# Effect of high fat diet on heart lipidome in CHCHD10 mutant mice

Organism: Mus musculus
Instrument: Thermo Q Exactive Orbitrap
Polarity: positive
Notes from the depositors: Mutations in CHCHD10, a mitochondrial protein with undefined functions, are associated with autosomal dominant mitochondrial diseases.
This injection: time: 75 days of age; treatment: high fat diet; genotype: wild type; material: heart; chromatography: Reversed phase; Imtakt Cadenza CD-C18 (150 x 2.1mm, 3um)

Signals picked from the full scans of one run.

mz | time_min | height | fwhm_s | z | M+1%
856.583 | 17.51 | 1.5e6 | 10 | 1 | 55
814.534 | 17.51 | 8.9e5 | 7 | 1 | 63
625.492 | 17.51 | 5.8e5 | 7 | - | -
372.319 | 17.53 | 9.7e5 | 23 | - | -
666.529 | 17.55 | 1.7e6 | 12 | 1 | 45
804.528 | 17.55 | 1.6e6 | 8 | 1 | 62
823.545 | 17.55 | 8.2e5 | 12 | - | -
341.305 | 17.55 | 3.1e5 | 13 | - | -
1191.772 | 17.57 | 1.0e6 | 9 | 1 | 92
651.534 | 17.57 | 9.7e5 | 22 | - | -
738.621 | 17.57 | 8.0e5 | 7 | - | -
554.478 | 17.57 | 7.7e5 | 5 | - | -
868.603 | 17.57 | 6.0e5 | 20 | - | -
762.544 | 17.57 | 5.2e5 | 12 | - | -
738.505 | 17.59 | 2.9e6 | 8 | 1 | 41
818.567 | 17.59 | 2.3e6 | 10 | 1 | 50
576.571 | 17.59 | 1.0e6 | 7 | - | -
848.612 | 17.59 | 7.9e5 | 10 | - | -
429.372 | 17.59 | 7.9e5 | 9 | - | -
774.590 | 17.61 | 3.1e6 | 12 | - | -
757.636 | 17.61 | 8.9e5 | 8 | - | -
844.619 | 17.61 | 7.1e5 | 6 | - | -
717.552 | 17.61 | 5.2e5 | 8 | - | -
338.341 | 17.61 | 5.0e5 | 7 | - | -
692.559 | 17.63 | 4.9e6 | 10 | 1 | 42
641.550 | 17.63 | 7.5e5 | 8 | - | -
687.558 | 17.63 | 6.1e5 | 13 | - | -
864.571 | 17.63 | 3.0e5 | 9 | - | -
575.504 | 17.65 | 2.4e6 | 13 | 1 | 41
586.437 | 17.65 | 1.1e6 | 9 | - | -
780.588 | 17.65 | 6.8e5 | 13 | - | -
680.523 | 17.65 | 4.5e5 | 8 | - | -
849.647 | 17.69 | 4.4e6 | 10 | 1 | 59
786.482 | 17.69 | 4.0e6 | 13 | 1 | 57
749.460 | 17.69 | 3.5e6 | 10 | 1 | 25
385.273 | 17.69 | 3.1e6 | 11 | - | -
886.630 | 17.69 | 2.4e6 | 18 | 1 | 46
364.261 | 17.69 | 1.6e6 | 10 | 1 | 17
749.440 | 17.69 | 1.4e6 | 8 | - | -
861.546 | 17.69 | 9.7e5 | 14 | - | -
747.601 | 17.71 | 5.1e6 | 9 | - | -
508.282 | 17.71 | 2.8e6 | 11 | - | -
526.293 | 17.71 | 2.5e6 | 11 | 1 | 35
749.474 | 17.71 | 2.4e6 | 10 | - | -
531.407 | 17.71 | 2.1e6 | 20 | - | -
653.550 | 17.71 | 1.8e6 | 16 | 1 | 52
804.552 | 17.71 | 1.5e6 | 15 | 1 | 64
731.519 | 17.71 | 4.3e5 | 8 | - | -
601.519 | 17.73 | 2.2e6 | 10 | 1 | 48
805.642 | 17.73 | 1.7e6 | 8 | 1 | 43
807.635 | 17.74 | 2.9e6 | 9 | 1 | 46
719.576 | 17.74 | 2.5e6 | 10 | - | -
518.494 | 17.74 | 3.4e5 | 8 | - | -
920.601 | 17.76 | 8.9e5 | 7 | - | -
532.411 | 17.76 | 8.2e5 | 14 | - | -
509.286 | 17.76 | 7.7e5 | 11 | - | -
633.523 | 17.78 | 3.3e6 | 10 | 1 | 39
781.551 | 17.78 | 1.3e6 | 11 | - | -
754.540 | 17.78 | 5.9e5 | 11 | - | -
718.572 | 17.80 | 3.9e6 | 14 | - | -
812.499 | 17.80 | 2.7e6 | 8 | 1 | 61
875.661 | 17.80 | 1.9e6 | 9 | - | -
391.284 | 17.80 | 8.4e5 | 13 | - | -
954.607 | 17.82 | 3.3e6 | 9 | 1 | 66
860.543 | 17.82 | 1.6e6 | 15 | - | -
780.633 | 17.82 | 8.6e5 | 7 | - | -
390.276 | 17.82 | 7.6e5 | 6 | - | -
739.650 | 17.82 | 7.3e5 | 5 | - | -
764.555 | 17.84 | 2.0e6 | 5 | - | -
775.604 | 17.84 | 1.1e6 | 11 | - | -
591.533 | 17.90 | 2.4e6 | 9 | - | -
834.352 | 17.90 | 2.2e6 | 7 | - | -
655.566 | 17.94 | 5.0e6 | 10 | 1 | 61
915.597 | 17.96 | 2.4e6 | 14 | - | -
625.519 | 17.97 | 2.6e6 | 10 | - | -
835.238 | 17.97 | 2.6e6 | 6 | 2 | 140
770.559 | 17.97 | 1.0e6 | 13 | - | -
889.580 | 17.99 | 3.6e6 | 8 | 1 | 52
800.556 | 18.01 | 4.9e6 | 9 | - | -
834.447 | 18.01 | 3.9e6 | 10 | 1 | 56
693.527 | 18.01 | 3.0e6 | 11 | - | -
570.547 | 18.03 | 3.7e6 | 9 | 1 | 38
788.517 | 18.05 | 2.3e6 | 10 | - | -
744.541 | 18.05 | 1.2e6 | 8 | - | -
577.519 | 18.07 | 4.8e6 | 14 | 1 | 34
780.591 | 18.07 | 3.4e6 | 10 | 1 | 62
651.534 | 18.07 | 2.5e6 | 8 | - | -
733.547 | 18.07 | 2.2e6 | 8 | - | -
539.164 | 18.07 | 1.5e6 | 11 | - | -
531.407 | 18.09 | 1.7e6 | 10 | - | -
796.527 | 18.09 | 9.2e5 | 7 | - | -
814.532 | 18.11 | 3.9e6 | 6 | 1 | 55
770.512 | 18.11 | 1.0e6 | 7 | - | -
769.552 | 18.13 | 5.1e6 | 23 | - | -
812.545 | 18.13 | 7.9e5 | 7 | - | -
372.319 | 18.13 | 7.4e5 | 11 | - | -
806.604 | 18.15 | 3.7e6 | 10 | 1 | 56
862.631 | 18.17 | 4.7e6 | 11 | 1 | 62
583.508 | 18.17 | 3.3e6 | 8 | 1 | 54
807.572 | 18.17 | 1.8e6 | 13 | - | -
796.581 | 18.17 | 1.4e6 | 14 | - | -
848.613 | 18.17 | 1.0e6 | 11 | - | -
628.538 | 18.17 | 8.7e5 | 8 | - | -
718.538 | 18.19 | 2.5e6 | 14 | 1 | 51
780.553 | 18.19 | 2.4e6 | 11 | 1 | 51
763.545 | 18.20 | 2.2e6 | 8 | 1 | 27
851.662 | 18.20 | 9.8e5 | 8 | - | -
782.603 | 18.22 | 9.3e5 | 7 | - | -
798.541 | 18.24 | 4.4e6 | 9 | 1 | 42
609.524 | 18.24 | 2.0e6 | 8 | - | -
930.606 | 18.24 | 1.8e6 | 9 | - | -
610.527 | 18.24 | 1.6e6 | 5 | - | -
819.573 | 18.24 | 1.2e6 | 7 | - | -
753.586 | 18.28 | 2.8e6 | 7 | - | -
843.583 | 18.28 | 1.2e6 | 10 | - | -
780.589 | 18.30 | 5.1e6 | 8 | 1 | 46
530.541 | 18.30 | 3.4e6 | 10 | - | -
495.526 | 18.32 | 2.1e6 | 11 | - | -
271.312 | 18.34 | 1.1e6 | 10 | - | -
821.586 | 18.40 | 1.1e6 | 14 | - | -
848.556 | 18.41 | 2.9e6 | 11 | - | -
858.595 | 18.43 | 2.9e6 | 6 | - | -
369.351 | 18.49 | 2.2e6 | 9 | - | -
730.539 | 18.49 | 2.1e6 | 7 | - | -
794.637 | 18.53 | 2.2e6 | 10 | - | -
830.507 | 18.55 | 2.4e6 | 9 | - | -
778.572 | 18.57 | 5.3e6 | 11 | 1 | 57
879.657 | 18.57 | 2.6e6 | 8 | - | -
632.523 | 18.57 | 2.5e6 | 6 | - | -
809.649 | 18.59 | 3.9e6 | 9 | - | -
748.581 | 18.62 | 5.3e6 | 16 | - | -
579.535 | 18.62 | 2.8e6 | 11 | - | -
749.588 | 18.68 | 2.5e6 | 14 | - | -
738.541 | 18.70 | 2.4e6 | 7 | - | -
603.534 | 18.74 | 6.5e5 | 11 | - | -
383.331 | 18.74 | 4.9e5 | 10 | - | -
780.551 | 18.76 | 4.2e6 | 9 | 1 | 77
785.587 | 18.76 | 1.6e6 | 22 | - | -
632.524 | 18.76 | 1.5e6 | 7 | - | -
609.525 | 18.76 | 1.2e6 | 6 | - | -
729.562 | 18.76 | 9.4e5 | 6 | - | -
532.411 | 18.76 | 4.8e5 | 6 | - | -
772.524 | 18.78 | 4.2e6 | 8 | 1 | 52
692.521 | 18.78 | 3.7e6 | 9 | 1 | 50
550.629 | 18.78 | 1.4e6 | 14 | - | -
779.571 | 18.80 | 1.3e6 | 8 | - | -
740.520 | 18.80 | 1.3e6 | 7 | - | -
798.538 | 18.80 | 1.0e6 | 5 | - | -
846.634 | 18.84 | 2.6e6 | 10 | - | -
807.574 | 18.84 | 2.1e6 | 17 | - | -
577.520 | 18.84 | 2.0e6 | 9 | - | -
372.319 | 18.84 | 8.8e5 | 13 | - | -
742.573 | 18.84 | 7.6e5 | 10 | - | -
631.566 | 18.85 | 2.7e6 | 7 | 1 | 59
806.603 | 18.85 | 1.8e6 | 9 | - | -
806.511 | 18.89 | 3.9e6 | 17 | 1 | 42
855.657 | 18.89 | 3.1e6 | 13 | - | -
784.664 | 18.89 | 1.3e6 | 8 | - | -
1048.823 | 18.95 | 2.1e6 | 6 | - | -
799.631 | 18.95 | 2.1e6 | 8 | - | -
856.659 | 18.95 | 1.8e6 | 11 | - | -
820.580 | 18.95 | 8.0e5 | 11 | - | -
632.523 | 18.97 | 1.4e6 | 6 | - | -
653.549 | 18.99 | 2.4e6 | 10 | 1 | 55
894.664 | 18.99 | 1.0e6 | 9 | - | -
764.560 | 19.03 | 3.9e6 | 11 | 1 | 57
791.612 | 19.03 | 2.9e6 | 10 | - | -
874.573 | 19.03 | 1.8e6 | 14 | - | -
773.588 | 19.03 | 1.6e6 | 5 | - | -
816.550 | 19.03 | 1.2e6 | 9 | 1 | 60
721.584 | 19.03 | 9.4e5 | 6 | - | -
514.541 | 19.03 | 9.1e5 | 7 | - | -
778.650 | 19.05 | 2.1e6 | 10 | - | -
669.333 | 19.05 | 9.4e5 | 7 | - | -
341.304 | 19.05 | 3.0e5 | 13 | - | -
850.572 | 19.06 | 1.8e6 | 7 | 1 | 46
849.616 | 19.06 | 4.1e5 | 7 | - | -
832.583 | 19.08 | 2.4e6 | 9 | 1 | 67
766.572 | 19.08 | 1.9e6 | 10 | 1 | 41
814.539 | 19.08 | 1.7e6 | 8 | - | -
816.585 | 19.08 | 1.4e6 | 7 | 1 | 74
767.603 | 19.08 | 1.3e6 | 7 | - | -
531.547 | 19.08 | 8.8e5 | 9 | - | -
808.621 | 19.10 | 1.2e6 | 7 | - | -
550.628 | 19.10 | 7.5e5 | 9 | - | -
850.629 | 19.12 | 5.1e6 | 10 | 1 | 55
651.533 | 19.12 | 8.2e5 | 9 | - | -
797.654 | 19.14 | 3.3e6 | 11 | 1 | 61
708.556 | 19.14 | 1.4e6 | 13 | - | -
782.510 | 19.14 | 1.3e6 | 10 | 1 | 80
845.673 | 19.18 | 1.4e6 | 9 | - | -
790.563 | 19.18 | 8.8e5 | 7 | - | -
508.282 | 19.20 | 2.7e6 | 9 | - | -
526.293 | 19.20 | 2.1e6 | 10 | 1 | 45
777.465 | 19.20 | 1.6e6 | 7 | - | -
709.561 | 19.20 | 7.6e5 | 13 | - | -
877.677 | 19.22 | 5.2e6 | 9 | 1 | 54
714.541 | 19.22 | 1.7e6 | 10 | 1 | 46
392.292 | 19.22 | 1.6e6 | 10 | - | -
611.539 | 19.22 | 1.0e6 | 8 | 1 | 39
